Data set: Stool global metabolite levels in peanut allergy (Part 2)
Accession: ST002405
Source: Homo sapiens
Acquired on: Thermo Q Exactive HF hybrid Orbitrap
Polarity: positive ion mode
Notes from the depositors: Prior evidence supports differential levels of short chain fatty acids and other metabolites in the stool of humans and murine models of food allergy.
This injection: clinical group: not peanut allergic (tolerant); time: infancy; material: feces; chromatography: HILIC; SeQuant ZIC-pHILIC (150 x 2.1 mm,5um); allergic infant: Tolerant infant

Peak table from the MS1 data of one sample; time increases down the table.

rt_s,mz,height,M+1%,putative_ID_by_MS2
566,297.095,2.2e6,11,C10H21N2O4S2+
568,232.136,7.7e5,13,
569,115.774,1.1e6,-,
569,290.159,1.1e6,20,CAR 6:1;O2; C13H23NO6 [M+H]+
569,116.369,8.5e5,-,
570,116.094,5.1e6,9,
570,290.161,1.4e6,15,CAR 6:1;O2; C13H23NO6 [M+H]+
572,116.094,4.9e6,-,
572,116.049,3.4e6,-,
572,241.156,1.1e6,15,
572,241.154,9.0e5,18,
573,116.048,4.6e6,-,
573,170.093,2.7e6,-,
573,158.093,1.6e6,-,C6H12N3O2+
575,189.124,5.0e6,-,
576,116.049,2.5e6,-,
578,182.081,5.5e7,6,
579,136.076,1.8e6,6,C8H10NO+
579,116.049,1.6e6,-,
581,192.109,3.1e6,-,
581,255.134,3.0e6,7,C12H19N2O4+
581,165.055,1.7e6,8,
581,160.097,1.5e6,6,
582,250.130,8.8e5,11,
584,229.155,1.9e7,4,C11H21N2O3+
585,274.092,5.4e6,4,C11H16NO7+
588,204.087,5.8e6,3,
588,134.081,4.1e6,2,
588,173.092,3.8e6,-,C7H12N2O3 [M+H]+
588,222.098,2.9e6,3,
588,384.122,2.1e6,13,
588,169.036,1.8e6,3,
590,212.095,1.5e7,3,
590,301.140,4.2e6,6,C13H21N2O6+
590,235.181,1.6e6,-,C14H23N2O+
591,180.069,8.0e6,2,
593,220.064,6.2e6,3,
593,199.083,1.1e6,7,
594,114.067,5.3e6,-,
594,132.102,2.1e6,4,
594,138.055,1.7e6,2,
594,148.097,1.0e6,7,
596,162.113,1.5e8,8,C7H16NO3+
596,72.082,7.5e5,-,
597,176.092,8.6e6,4,C7H13NO4 [M+H]+
597,203.103,1.1e6,9,
599,146.118,7.7e7,7,
599,160.134,1.2e6,7,
601,259.093,7.2e6,3,
603,166.053,1.7e7,3,
603,231.145,9.6e6,3,
603,213.124,6.5e6,4,
603,144.102,6.4e6,3,
603,89.108,8.2e5,-,
604,175.108,5.9e7,7,
604,282.120,9.3e6,3,
604,197.090,2.2e6,4,
604,262.129,1.7e6,7,CAR 4:1;O2; C11H19NO6 [M+H]+
604,174.077,1.1e6,6,
605,70.066,8.6e5,-,
607,275.124,8.9e6,3,C11H19N2O6+
607,147.023,1.8e6,3,
608,114.067,1.5e6,-,
608,192.087,1.4e6,3,
611,114.092,1.1e6,-,
612,204.087,9.4e6,4,
613,104.071,3.5e7,4,
618,203.139,2.7e7,8,
618,140.034,3.4e6,2,
618,132.102,1.3e6,-,
619,134.081,3.5e6,2,
623,220.064,1.7e7,4,
624,208.064,9.3e5,-,
626,648.274,1.5e6,24,
626,132.066,1.5e6,3,
626,247.129,1.1e6,7,
628,205.069,1.9e7,3,
628,310.114,2.0e6,6,C11H20NO9+
628,200.113,1.8e6,-,
629,183.087,9.1e6,3,
629,142.074,9.3e5,-,
629,340.133,8.5e5,14,
631,384.123,9.0e7,19,
631,367.096,3.2e6,8,C16H19N2O6S+
631,406.104,1.5e6,11,
631,323.106,1.1e6,10,
631,340.133,1.0e6,12,
631,767.239,9.1e5,33,
632,90.056,5.2e6,1,
632,304.151,1.1e6,11,
632,220.082,1.0e6,6,
635,224.113,2.8e7,5,
635,206.103,6.7e6,3,
635,235.181,2.5e6,-,C14H23N2O+
636,222.080,1.1e6,3,
639,104.071,4.0e7,3,
642,205.119,9.9e5,6,
643,174.088,5.2e6,3,
644,191.103,5.2e6,3,
646,252.108,4.2e6,3,C9H18NO7+
